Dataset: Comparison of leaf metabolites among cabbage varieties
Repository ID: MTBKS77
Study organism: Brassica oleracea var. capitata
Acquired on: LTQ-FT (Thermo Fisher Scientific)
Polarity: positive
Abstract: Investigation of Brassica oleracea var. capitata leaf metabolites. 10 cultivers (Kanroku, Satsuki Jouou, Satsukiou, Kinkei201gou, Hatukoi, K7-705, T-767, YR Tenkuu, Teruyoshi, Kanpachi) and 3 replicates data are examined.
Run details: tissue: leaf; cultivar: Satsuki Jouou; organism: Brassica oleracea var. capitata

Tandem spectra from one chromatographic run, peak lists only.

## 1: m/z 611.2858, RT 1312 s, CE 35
# ProductMz | I(rel)
449.2219 | 10000
398.2362 | 9346
397.2742 | 4626
448.2324 | 4153
578.2619 | 3328
450.1973 | 2529
399.2249 | 2090
195.0879 | 1576
366.2136 | 1316
579.3572 | 1261
437.2006 | 1232
436.2249 | 994
369.2390 | 983
236.2701 | 709

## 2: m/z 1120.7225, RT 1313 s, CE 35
# ProductMz | I(rel)
990.1169 | 10000
1088.7645 | 5757
797.6154 | 4177
1010.7550 | 4172
778.2511 | 3987
964.6926 | 3513
913.7522 | 3247
1005.4487 | 3015
569.4229 | 2905
879.0276 | 2896
746.2113 | 2610
879.7572 | 2605
1002.8063 | 2542
790.2419 | 2416

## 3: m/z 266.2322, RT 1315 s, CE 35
# ProductMz | I(rel)
238.0386 | 10000
202.0633 | 5850
251.0065 | 2632
249.3022 | 1497
174.0470 | 959
250.0880 | 767
248.2004 | 765
223.1132 | 736
167.0672 | 581
165.9399 | 546
136.0232 | 472
218.1046 | 345
175.0671 | 345
225.0044 | 279

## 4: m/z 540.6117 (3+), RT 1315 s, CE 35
# ProductMz | I(rel)
736.4183 | 10000
509.3996 | 8340
504.3882 | 4932
377.8568 | 4314
411.2485 | 3923
530.9848 | 3599
253.4297 | 3518
485.0081 | 3167
427.0759 | 3076
442.4330 | 2966
507.2362 | 2490
523.2706 | 2373
380.5739 | 2325
419.3073 | 2285

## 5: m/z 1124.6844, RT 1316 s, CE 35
# ProductMz | I(rel)
1066.6398 | 10000
1065.7061 | 9458
1106.6520 | 2644
1105.7089 | 2178
995.6013 | 738
994.6031 | 726
1038.6510 | 374
1096.7511 | 352
1037.6720 | 326
1095.6182 | 320
863.4756 | 235

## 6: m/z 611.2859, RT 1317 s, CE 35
# ProductMz | I(rel)
449.2272 | 10000
398.2899 | 9707
397.3076 | 4309
448.2179 | 3767
578.2788 | 2939
450.2238 | 1578
399.3119 | 1461
195.0933 | 1410
437.2330 | 1274
366.2534 | 1210
369.2504 | 922
579.2430 | 805
436.2067 | 670
196.1362 | 624

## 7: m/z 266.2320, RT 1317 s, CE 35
# ProductMz | I(rel)
238.0538 | 10000
202.0483 | 8359
251.1026 | 2632
250.3118 | 1427
166.9972 | 1163
173.9617 | 1060
166.0950 | 803
223.0756 | 771
249.0970 | 713
239.0576 | 605
137.9271 | 499
203.0299 | 363
220.1031 | 331
186.9515 | 225

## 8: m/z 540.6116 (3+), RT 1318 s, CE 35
# ProductMz | I(rel)
736.6816 | 10000
523.3364 | 2900
491.1601 | 2549
404.6323 | 1730
680.0375 | 1530
513.0127 | 1393
520.0038 | 1263
586.8738 | 1102
808.4831 | 1067
505.2304 | 972
327.2369 | 833
489.8502 | 829
495.1210 | 754
510.0946 | 687

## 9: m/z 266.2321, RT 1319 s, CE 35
# ProductMz | I(rel)
238.0376 | 10000
202.0425 | 5771
251.1033 | 2671
248.0672 | 1469
249.0603 | 1060
167.1494 | 643
249.9949 | 569
239.0307 | 456
223.0743 | 445
138.1198 | 374
175.0224 | 254
153.9091 | 233

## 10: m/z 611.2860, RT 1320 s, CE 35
# ProductMz | I(rel)
398.2604 | 10000
449.2210 | 9741
397.2139 | 4592
448.2405 | 3840
450.3014 | 2522
578.3307 | 2478
399.3181 | 2008
195.0549 | 1335
437.2137 | 1331
366.2076 | 1207
369.2500 | 1055
579.3167 | 861
577.7137 | 729
196.1441 | 640

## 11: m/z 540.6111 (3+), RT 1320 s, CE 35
# ProductMz | I(rel)
495.7025 | 10000
458.1396 | 7231
474.8524 | 6519
523.0470 | 5845
736.4756 | 5288
522.0383 | 4812
214.2636 | 4478
680.5593 | 3167
494.1839 | 2903
934.0208 | 2837
368.9429 | 2800
503.2042 | 2559
378.9824 | 2394
578.2718 | 2393

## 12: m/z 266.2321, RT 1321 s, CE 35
# ProductMz | I(rel)
237.9682 | 10000
202.1174 | 5967
251.0873 | 2688
166.0739 | 1323
167.1384 | 927
250.2042 | 779
174.0107 | 739
249.1970 | 723
248.2160 | 722
224.9586 | 392
238.8849 | 349
194.9309 | 298
220.2391 | 264
202.9554 | 245

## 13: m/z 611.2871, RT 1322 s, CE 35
# ProductMz | I(rel)
398.2668 | 10000
449.2214 | 9434
448.2337 | 4177
397.2625 | 4146
578.2767 | 2825
450.2275 | 2247
399.2663 | 1892
195.1678 | 1276
437.1784 | 1261
366.2460 | 1155
369.2626 | 1127
579.3608 | 815
436.2912 | 703
368.2963 | 631

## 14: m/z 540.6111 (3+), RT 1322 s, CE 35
# ProductMz | I(rel)
736.5997 | 10000
522.5693 | 1058
491.3045 | 1013
483.1406 | 1010
479.8019 | 934
523.9528 | 891
531.5749 | 885
497.8010 | 865
525.9016 | 835
533.7067 | 709
754.0339 | 604
409.4534 | 578
525.0080 | 564
487.2409 | 482

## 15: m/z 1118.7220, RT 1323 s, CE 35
# ProductMz | I(rel)
668.0267 | 10000

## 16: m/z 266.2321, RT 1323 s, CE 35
# ProductMz | I(rel)
238.0424 | 10000
201.9551 | 7090
251.1031 | 3242
174.1857 | 1017
248.2243 | 814
175.0515 | 784
166.9955 | 680
166.0650 | 676
250.1569 | 616
222.9803 | 533
249.0339 | 468
239.0121 | 382
137.8537 | 325
221.0339 | 217

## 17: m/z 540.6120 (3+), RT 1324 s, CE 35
# ProductMz | I(rel)
523.8950 | 10000
522.2910 | 9941
524.9167 | 6948
642.3054 | 3450
440.3579 | 3103
482.7010 | 2822
736.4803 | 2795
450.9589 | 2605
808.6647 | 2377
512.2399 | 2358
376.5930 | 2216
497.6054 | 2188
453.2247 | 1901
258.8955 | 1760

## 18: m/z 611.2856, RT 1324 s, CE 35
# ProductMz | I(rel)
449.2850 | 10000
398.2515 | 9536
397.2617 | 4197
448.2508 | 4102
399.2965 | 2932
450.2624 | 2810
578.2706 | 2778
195.1190 | 1594
579.3185 | 1471
437.2142 | 1364
366.1962 | 1113
369.2008 | 1006
196.1368 | 748
236.1932 | 740

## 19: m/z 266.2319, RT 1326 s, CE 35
# ProductMz | I(rel)
237.9550 | 10000
202.0663 | 5015
249.0929 | 3948
251.0483 | 2803
248.3021 | 1655
174.1636 | 1172
166.0825 | 1151
167.0580 | 1122
250.1089 | 756
220.9747 | 551
225.1268 | 498
223.1423 | 421
138.1529 | 394
195.1254 | 334

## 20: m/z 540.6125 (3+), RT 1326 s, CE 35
# ProductMz | I(rel)
522.3282 | 10000
444.2817 | 7798
523.1884 | 6890
460.8721 | 6592
524.2966 | 6587
471.9203 | 5903
696.1729 | 5493
726.9186 | 4763
531.5612 | 4463
450.6917 | 4060
435.2303 | 3887
359.5829 | 3787
520.7910 | 3633
378.7598 | 3379

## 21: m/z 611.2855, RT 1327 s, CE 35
# ProductMz | I(rel)
398.2841 | 10000
449.1948 | 9619
397.2568 | 4509
448.2051 | 3792
578.2505 | 2957
450.2146 | 2361
399.2770 | 2052
195.0620 | 1282
437.1541 | 1261
579.3516 | 1255
369.2453 | 1015
366.2876 | 911
196.1435 | 730
236.1556 | 606

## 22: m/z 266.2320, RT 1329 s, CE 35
# ProductMz | I(rel)
237.9406 | 10000
202.0482 | 6021
251.0506 | 3247
248.1092 | 1686
167.1700 | 1111
249.0422 | 1062
174.0478 | 948
166.0368 | 818
195.2199 | 743
222.0625 | 676
238.9282 | 469
138.0761 | 447
210.1716 | 406
230.1302 | 374

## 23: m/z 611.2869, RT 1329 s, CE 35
# ProductMz | I(rel)
449.2632 | 10000
398.2875 | 9116
397.3396 | 4966
448.2437 | 4026
578.3021 | 3152
450.3239 | 1722
399.2645 | 1464
195.1530 | 1437
437.1682 | 1343
366.2397 | 1076
369.2424 | 892
579.2659 | 854
436.1852 | 691
368.2305 | 684

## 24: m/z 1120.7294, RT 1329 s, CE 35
# ProductMz | I(rel)
1093.8583 | 10000
989.8599 | 8022
665.8449 | 7310
608.4021 | 7129
900.2458 | 6040
1102.8457 | 4976
890.1444 | 4944
926.5553 | 4214
1058.2668 | 3401
722.6123 | 3005
922.4489 | 2927
1006.7871 | 2844
756.5346 | 2766
879.4268 | 2764

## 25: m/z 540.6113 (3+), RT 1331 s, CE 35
# ProductMz | I(rel)
522.9229 | 10000
736.4188 | 8335
495.7059 | 5674
327.3347 | 5161
339.2088 | 3945
472.1535 | 3921
568.3096 | 3064
377.0214 | 3003
522.0753 | 2773
420.1985 | 2654
505.2943 | 2588
512.1673 | 2520
375.2622 | 2302
184.2766 | 2189

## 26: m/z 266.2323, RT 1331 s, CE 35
# ProductMz | I(rel)
237.9973 | 10000
202.0334 | 5146
249.0700 | 2406
251.0362 | 2377
166.0767 | 1450
174.0795 | 852
167.1473 | 556
222.0652 | 402
250.1088 | 368
195.1459 | 209
222.9556 | 207

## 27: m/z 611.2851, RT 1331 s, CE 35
# ProductMz | I(rel)
449.2133 | 10000
398.2823 | 9131
397.2072 | 4319
448.1977 | 3962
450.2157 | 2942
578.2305 | 2903
399.3037 | 2471
437.1752 | 1508
195.1065 | 1316
579.3577 | 1191
366.2274 | 1163
369.2275 | 958
365.2289 | 765
436.2135 | 734

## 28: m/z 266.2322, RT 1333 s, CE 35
# ProductMz | I(rel)
238.0275 | 10000
201.9462 | 4683
249.1263 | 1956
251.0086 | 1871
166.0793 | 951
167.1526 | 654
174.0493 | 632
239.0452 | 512
248.0968 | 410
222.0759 | 350
138.0296 | 327
250.0402 | 317
223.0391 | 316
219.7976 | 261

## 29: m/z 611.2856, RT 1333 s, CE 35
# ProductMz | I(rel)
398.2906 | 10000
449.2828 | 9912
448.2953 | 4941
397.3478 | 4502
578.2422 | 2776
399.2356 | 2400
450.1929 | 2319
195.0795 | 1478
366.2239 | 1292
437.2352 | 1226
369.1902 | 1175
579.3347 | 1153
436.2810 | 759
196.1280 | 726

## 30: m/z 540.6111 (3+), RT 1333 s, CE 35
# ProductMz | I(rel)
494.2056 | 10000
736.5425 | 9746
522.9894 | 9497
472.0558 | 9019
491.2473 | 6909
408.3901 | 6812
512.9359 | 6421
517.3762 | 6099
784.7021 | 6011
868.6633 | 5649
348.1157 | 5576
339.1212 | 4890
452.4540 | 4795
442.1899 | 4719

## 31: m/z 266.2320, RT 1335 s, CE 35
# ProductMz | I(rel)
238.0438 | 10000
201.9632 | 5571
250.9457 | 3142
166.1920 | 1068
222.0177 | 845
248.1846 | 845
138.0893 | 513
202.8162 | 426
249.2765 | 357
230.1382 | 328
174.0916 | 317
167.1828 | 310
119.9531 | 269
223.0457 | 238

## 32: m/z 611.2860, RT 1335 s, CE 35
# ProductMz | I(rel)
449.2344 | 10000
398.2823 | 9849
397.2898 | 4229
448.2416 | 4224
578.3478 | 2793
450.2334 | 2001
399.2720 | 1616
195.0544 | 1426
366.2659 | 1293
437.1909 | 1270
369.2163 | 1119
579.2959 | 739
436.2770 | 701
236.1652 | 675

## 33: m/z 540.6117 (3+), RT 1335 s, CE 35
# ProductMz | I(rel)
736.3400 | 10000
736.9992 | 3643
509.2816 | 1949
491.3946 | 1715
377.5038 | 1498
552.3087 | 1368
519.4042 | 1334
378.1429 | 1289
504.6627 | 1057
702.6540 | 1018
442.2496 | 833
439.7960 | 800
532.6822 | 790
522.9783 | 758

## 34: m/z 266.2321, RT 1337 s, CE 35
# ProductMz | I(rel)
238.0413 | 10000
201.9918 | 4673
251.1329 | 1617
166.1095 | 1322
167.0741 | 897
249.2374 | 884
248.2790 | 855
250.1512 | 845
222.0860 | 714
239.0034 | 596
223.0053 | 582
174.1036 | 549
195.0039 | 441
138.0907 | 260

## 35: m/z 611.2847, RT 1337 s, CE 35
# ProductMz | I(rel)
449.2122 | 10000
398.2915 | 9634
397.2988 | 4768
448.2378 | 4153
578.3580 | 2966
399.3109 | 2123
450.2260 | 2122
195.0761 | 1453
437.1426 | 1268
366.2128 | 1224
369.3293 | 1024
579.3528 | 1013
196.1360 | 710
436.1588 | 653

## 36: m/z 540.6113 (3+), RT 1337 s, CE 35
# ProductMz | I(rel)
525.6255 | 10000
522.3619 | 5391
512.4072 | 2847
736.3256 | 2522
403.8355 | 2307
676.4108 | 2198
208.1657 | 1776
327.9132 | 1580
524.4466 | 1477
339.2695 | 1370
523.0957 | 1180
435.7736 | 1156
790.8213 | 955
466.9577 | 886

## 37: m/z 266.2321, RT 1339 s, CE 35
# ProductMz | I(rel)
238.0091 | 10000
202.0104 | 7437
251.0472 | 3750
166.1255 | 2267
249.1855 | 1320
174.0320 | 820
203.1296 | 800
167.1276 | 548
250.0874 | 499
248.0337 | 465
194.8447 | 437
221.9905 | 343
138.0875 | 282
208.2189 | 227

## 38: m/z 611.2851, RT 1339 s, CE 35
# ProductMz | I(rel)
449.2489 | 10000
398.2360 | 9634
397.2064 | 4084
448.2390 | 4028
578.2213 | 2939
399.2352 | 2725
450.2463 | 2671
437.1863 | 1415
195.0807 | 1227
579.3115 | 1192
369.1802 | 1172
366.2286 | 1118
368.3030 | 771
196.1604 | 759

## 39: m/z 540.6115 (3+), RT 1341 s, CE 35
# ProductMz | I(rel)
737.0305 | 10000
736.3196 | 9287
404.9526 | 5469
628.7462 | 5142
528.6744 | 3462
812.4196 | 2532
405.5823 | 2441
510.5696 | 2438
394.0562 | 2383
525.6790 | 2355
476.3669 | 2175
795.6485 | 2048
680.4398 | 1750
509.4797 | 1586

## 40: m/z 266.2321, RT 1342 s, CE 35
# ProductMz | I(rel)
238.0503 | 10000
201.9488 | 5566
250.9525 | 2971
165.9786 | 1202
175.1594 | 547
249.2553 | 520
223.0454 | 406
174.0665 | 369
166.9968 | 340
209.8536 | 278
221.0574 | 215
154.0951 | 201

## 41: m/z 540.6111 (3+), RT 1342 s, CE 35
# ProductMz | I(rel)
522.9240 | 10000
679.4573 | 3867
491.9300 | 3096
340.2892 | 2781
801.4946 | 2668
522.1507 | 2345
434.6891 | 2284
512.2162 | 2108
340.9246 | 1687
526.4400 | 1558
327.5349 | 1519
783.6129 | 1473
232.1237 | 1353
359.3185 | 1134

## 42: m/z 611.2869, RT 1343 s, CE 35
# ProductMz | I(rel)
398.3057 | 10000
449.2548 | 9761
448.2680 | 4299
397.2982 | 4072
578.3251 | 3152
399.2978 | 1580
450.3442 | 1576
195.1305 | 1425
437.2267 | 1279
366.2828 | 1259
369.2901 | 1036
579.2817 | 773
436.2909 | 705
196.1568 | 676

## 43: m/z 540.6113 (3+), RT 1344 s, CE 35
# ProductMz | I(rel)
653.4695 | 10000
309.9940 | 4912
248.0052 | 4111
314.1026 | 3330
679.8091 | 3020
628.1566 | 2876
472.1060 | 2559
709.6722 | 2067
513.2532 | 1702
335.0463 | 1686
680.4973 | 1427
296.2883 | 1224
416.9757 | 1105
529.0390 | 988

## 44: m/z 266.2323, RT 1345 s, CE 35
# ProductMz | I(rel)
238.0439 | 10000
249.0035 | 5430
202.0058 | 4443
251.0483 | 3208
166.0660 | 1072
174.0754 | 936
167.1902 | 867
250.0529 | 484
206.1305 | 409
138.1221 | 408
220.2462 | 322
203.1013 | 276
238.8572 | 275
195.0173 | 251

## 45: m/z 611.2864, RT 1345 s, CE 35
# ProductMz | I(rel)
398.2925 | 10000
449.2141 | 9097
397.2897 | 4836
448.1680 | 4360
578.3091 | 2886
399.2610 | 2708
450.3011 | 2639
437.1437 | 1361
195.0543 | 1332
579.2887 | 1281
369.2636 | 1140
366.2476 | 1103
196.1300 | 825
368.2411 | 721

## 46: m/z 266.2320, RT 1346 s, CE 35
# ProductMz | I(rel)
238.0086 | 10000
202.0833 | 5381
251.0855 | 2986
166.0564 | 1154
174.0199 | 825
247.9923 | 715
249.2392 | 674
250.2216 | 665
138.0396 | 531
167.1711 | 403
257.0584 | 293
192.2387 | 273
223.1072 | 202

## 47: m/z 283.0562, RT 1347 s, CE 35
# ProductMz | I(rel)
130.1066 | 10000
265.2104 | 556
247.2822 | 494

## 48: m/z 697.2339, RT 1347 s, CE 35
# ProductMz | I(rel)
355.1431 | 10000
487.0992 | 7822
517.0935 | 7788
337.1616 | 4597
678.9885 | 4058
372.8602 | 3979
499.0684 | 3748
325.0678 | 2957
534.9119 | 2759
648.7204 | 2581
201.0817 | 1957
598.4667 | 1855
321.2360 | 1433
305.0727 | 1017

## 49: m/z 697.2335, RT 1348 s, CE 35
# ProductMz | I(rel)
355.2065 | 10000
487.0642 | 7983
517.1571 | 7583
499.0884 | 4211
337.1415 | 3853
372.8396 | 2947
535.2119 | 2827
679.2550 | 2798
325.1860 | 2600
648.8463 | 2441
598.4435 | 1782
265.0880 | 1092
363.0471 | 980
305.1563 | 960

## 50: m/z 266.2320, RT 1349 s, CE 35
# ProductMz | I(rel)
238.0043 | 10000
201.9960 | 5327
251.0126 | 1781
174.1554 | 1083
166.1210 | 988
167.0862 | 831
248.3012 | 788
249.1788 | 640
250.2376 | 511
221.0177 | 455
222.9279 | 404

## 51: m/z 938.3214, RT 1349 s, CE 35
# ProductMz | I(rel)
761.3156 | 10000
554.6464 | 7485
862.6589 | 6641
921.4378 | 6064
361.7661 | 5615
769.4305 | 3347
401.3239 | 2195
920.6193 | 2153
604.2841 | 1915
808.9426 | 1516
383.1553 | 1377
627.2714 | 1359
434.3398 | 1298
790.2763 | 1116

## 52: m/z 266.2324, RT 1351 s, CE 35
# ProductMz | I(rel)
238.0215 | 10000
201.9217 | 6167
251.0720 | 3782
248.1675 | 762
174.0438 | 681
167.0906 | 664
249.1970 | 629
195.1028 | 476
222.9923 | 434
239.0961 | 385
138.1718 | 371
234.1301 | 348
225.0093 | 341
222.2153 | 306

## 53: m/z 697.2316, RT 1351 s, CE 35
# ProductMz | I(rel)
355.1785 | 10000
517.1281 | 9521
487.1599 | 7974
679.2772 | 4622
337.2389 | 4541
372.9395 | 4504
499.2074 | 3315
535.0991 | 3069
325.3653 | 2729
599.6828 | 2386
598.5192 | 2321
648.7930 | 2145
201.1171 | 1614
678.6042 | 1383

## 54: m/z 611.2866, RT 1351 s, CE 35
# ProductMz | I(rel)
398.2570 | 10000
449.2900 | 9121
448.3438 | 4211
397.2408 | 3914
578.2930 | 3381
450.2327 | 1996
399.2808 | 1884
437.2382 | 1321
195.1562 | 1160
366.2402 | 1050
579.3102 | 1030
369.3508 | 814
368.3135 | 751
436.3964 | 735

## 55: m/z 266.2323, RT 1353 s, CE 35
# ProductMz | I(rel)
238.0217 | 10000
202.0313 | 6108
251.1184 | 2039
165.9758 | 1108
174.0192 | 1088
248.1389 | 693
167.1123 | 620
222.9879 | 605
249.0361 | 490
203.1467 | 484
138.0438 | 399
194.0299 | 223

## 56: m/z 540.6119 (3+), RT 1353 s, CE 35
# ProductMz | I(rel)
509.4825 | 10000
525.4888 | 7705
490.9439 | 6611
331.0667 | 5947
523.0446 | 5571
808.4763 | 5103
378.1204 | 4766
474.7809 | 4351
483.6376 | 4143
408.3013 | 4028
484.8751 | 4009
467.2769 | 3835
328.3347 | 3401
441.1564 | 3130

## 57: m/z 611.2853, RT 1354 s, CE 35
# ProductMz | I(rel)
398.2103 | 10000
449.2255 | 9238
397.2152 | 4202
448.2335 | 4163
578.2117 | 3081
450.1896 | 1847
399.2164 | 1580
195.0988 | 1292
437.2616 | 1196
366.2261 | 1105
369.1868 | 963
579.2171 | 788
236.2718 | 627
368.2158 | 535

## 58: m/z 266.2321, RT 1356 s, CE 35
# ProductMz | I(rel)
237.9969 | 10000
202.0543 | 4546
251.0630 | 2981
166.1162 | 1517
249.1274 | 1509
250.0361 | 715
174.0713 | 595
248.2358 | 540
239.0501 | 321
167.0500 | 311
203.1648 | 309
138.1015 | 236
224.9999 | 208

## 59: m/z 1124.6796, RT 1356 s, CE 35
# ProductMz | I(rel)
1066.6562 | 10000
1065.6913 | 7803
1106.6660 | 2485
1105.7086 | 1686
995.6763 | 728
994.6274 | 665
1038.6483 | 444
1096.6813 | 413
1095.6755 | 288
863.5581 | 284
1037.7195 | 249
864.5717 | 211
899.5923 | 202

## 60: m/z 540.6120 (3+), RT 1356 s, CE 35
# ProductMz | I(rel)
506.4455 | 10000
736.4987 | 7095
195.2476 | 5376
445.2052 | 5000
495.9915 | 4878
481.1553 | 3831
513.3083 | 3718
377.5782 | 3525
466.6429 | 3342
994.5322 | 2487
632.4271 | 2412
472.0367 | 2257
509.2418 | 2205
336.3076 | 2177

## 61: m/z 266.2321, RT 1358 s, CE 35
# ProductMz | I(rel)
238.0520 | 10000
202.0596 | 7803
250.9484 | 3020
249.1255 | 1608
166.0686 | 1179
248.2489 | 826
167.0547 | 786
223.2029 | 565
174.2061 | 524
138.0956 | 458
219.9622 | 340
238.9158 | 271
175.0256 | 261
205.9844 | 239

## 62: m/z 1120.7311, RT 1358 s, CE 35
# ProductMz | I(rel)
979.2150 | 10000
989.6321 | 9941
1093.6150 | 9873
973.3896 | 7437
986.7510 | 7100
762.3578 | 6865
863.0415 | 6587
1062.6848 | 6079
877.8837 | 5625
1025.6271 | 4407
990.3147 | 4365
932.6035 | 4041
766.8787 | 4038
1007.7289 | 3428

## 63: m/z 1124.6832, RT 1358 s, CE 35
# ProductMz | I(rel)
1066.6101 | 10000
1065.6289 | 8975
1106.6204 | 2324
1105.6322 | 2003
994.6237 | 722
995.5984 | 695
1038.6086 | 374
1095.6791 | 331
1096.6211 | 317
863.4647 | 252
1037.6512 | 245
898.5590 | 234
864.4534 | 212

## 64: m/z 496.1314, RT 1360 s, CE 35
# ProductMz | I(rel)
367.0388 | 10000
221.0593 | 1233
238.0285 | 799

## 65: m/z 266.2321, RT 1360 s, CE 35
# ProductMz | I(rel)
238.0100 | 10000
201.9819 | 6465
251.0627 | 2355
249.2146 | 1584
166.0306 | 1218
167.0604 | 1041
174.1411 | 732
239.0384 | 388
202.9407 | 269
176.9982 | 258
219.9616 | 252
222.9082 | 229
138.1472 | 220
225.1834 | 202

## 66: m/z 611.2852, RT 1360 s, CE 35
# ProductMz | I(rel)
398.2952 | 10000
449.2672 | 9238
397.2862 | 4548
448.2411 | 3982
578.2452 | 3728
450.2704 | 1708
399.3597 | 1461
195.1718 | 1459
437.1671 | 1203
366.2800 | 1151
369.2571 | 959
579.3112 | 812
236.2059 | 747
368.3376 | 710

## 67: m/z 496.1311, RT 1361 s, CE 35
# ProductMz | I(rel)
367.0374 | 10000
221.0403 | 1147
238.0504 | 769

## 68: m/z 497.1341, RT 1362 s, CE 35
# ProductMz | I(rel)
368.1165 | 10000
367.0558 | 6909
220.9841 | 1432
238.0243 | 948
222.0420 | 767
239.0412 | 487

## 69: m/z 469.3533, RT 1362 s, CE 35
# ProductMz | I(rel)
340.0209 | 10000
211.0404 | 582
265.1387 | 399
394.1434 | 225

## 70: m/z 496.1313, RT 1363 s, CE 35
# ProductMz | I(rel)
367.0511 | 10000
221.1130 | 1183
238.0476 | 826

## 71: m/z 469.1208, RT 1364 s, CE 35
# ProductMz | I(rel)
340.0257 | 10000
211.0635 | 452
265.0873 | 338

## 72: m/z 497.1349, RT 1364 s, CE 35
# ProductMz | I(rel)
368.0589 | 10000
367.0807 | 7007
220.9926 | 1379
237.9753 | 798
222.0484 | 775
239.0081 | 538

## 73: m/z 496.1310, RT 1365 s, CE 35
# ProductMz | I(rel)
367.0459 | 10000
221.0006 | 1384
238.0313 | 811

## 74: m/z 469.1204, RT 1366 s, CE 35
# ProductMz | I(rel)
339.9686 | 10000
211.0033 | 567
265.0489 | 476
394.0448 | 291
409.2671 | 249

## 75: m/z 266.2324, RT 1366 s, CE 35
# ProductMz | I(rel)
237.9753 | 10000
201.9817 | 5459
249.1475 | 2266
250.9200 | 2220
248.2492 | 1570
166.0145 | 967
138.1826 | 677
173.9396 | 582
250.0643 | 509
167.1451 | 345
220.2214 | 332
222.9686 | 309
222.1715 | 265
210.0338 | 227

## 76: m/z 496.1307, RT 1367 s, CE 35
# ProductMz | I(rel)
367.0559 | 10000
221.0322 | 1185
238.0595 | 801

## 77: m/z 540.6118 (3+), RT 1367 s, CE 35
# ProductMz | I(rel)
736.3521 | 10000
736.9561 | 3936
523.1617 | 2046
525.9520 | 1978
483.0966 | 1438
459.0886 | 1102
321.2308 | 842
679.9286 | 827
391.3461 | 819
497.2830 | 751
673.6182 | 718
542.6559 | 717
511.3168 | 701
509.6270 | 632

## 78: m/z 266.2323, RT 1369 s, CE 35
# ProductMz | I(rel)
237.8890 | 10000
202.0233 | 5063
249.1641 | 2864
251.0164 | 1887
166.0691 | 932
167.1131 | 727
173.9400 | 555
238.8900 | 498
203.1508 | 452
223.0612 | 415
138.1621 | 268
222.1969 | 256

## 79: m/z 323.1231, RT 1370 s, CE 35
# ProductMz | I(rel)
306.0230 | 10000

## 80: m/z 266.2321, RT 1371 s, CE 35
# ProductMz | I(rel)
238.0279 | 10000
202.0320 | 5615
249.1375 | 5020
251.0795 | 2893
248.0514 | 1256
166.1297 | 1094
174.0779 | 716
167.1096 | 387
238.9201 | 308
222.8599 | 223
220.1259 | 201

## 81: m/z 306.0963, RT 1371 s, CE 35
# ProductMz | I(rel)
130.0960 | 10000

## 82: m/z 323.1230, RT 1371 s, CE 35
# ProductMz | I(rel)
306.0219 | 10000

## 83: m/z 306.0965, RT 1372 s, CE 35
# ProductMz | I(rel)
130.0857 | 10000

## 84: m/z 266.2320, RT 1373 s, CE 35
# ProductMz | I(rel)
237.9116 | 10000
249.0681 | 4260
202.1034 | 3484
251.0676 | 2218
248.0754 | 1292
166.0799 | 865
250.1954 | 650
167.0122 | 641
223.0456 | 612
174.1086 | 473
221.1782 | 435
238.8106 | 428
203.0637 | 282
194.9064 | 231

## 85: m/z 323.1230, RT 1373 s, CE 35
# ProductMz | I(rel)
306.0081 | 10000

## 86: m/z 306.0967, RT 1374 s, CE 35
# ProductMz | I(rel)
130.1088 | 10000

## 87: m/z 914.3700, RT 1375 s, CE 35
# ProductMz | I(rel)
888.6354 | 10000
611.4072 | 4409
511.4982 | 4060
443.1411 | 3855
869.1671 | 3792
564.0762 | 3669
867.7864 | 3530
522.1213 | 2861
833.6118 | 2598
810.7412 | 2515
626.4263 | 2129
769.4703 | 1591
842.3215 | 1422
437.2467 | 1290

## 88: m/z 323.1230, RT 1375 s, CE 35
# ProductMz | I(rel)
305.9640 | 10000

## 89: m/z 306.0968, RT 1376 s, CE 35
# ProductMz | I(rel)
130.0833 | 10000

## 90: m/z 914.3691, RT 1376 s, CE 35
# ProductMz | I(rel)
848.8420 | 10000
608.5797 | 8364
835.1423 | 4692
864.2809 | 3762
794.2793 | 3599
896.6988 | 3176
378.1809 | 2698
340.0965 | 2429
854.7565 | 2374
708.3283 | 2288
702.4848 | 2273
878.3265 | 2037
540.1725 | 1694
751.7955 | 1586

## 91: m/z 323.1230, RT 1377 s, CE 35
# ProductMz | I(rel)
306.0050 | 10000
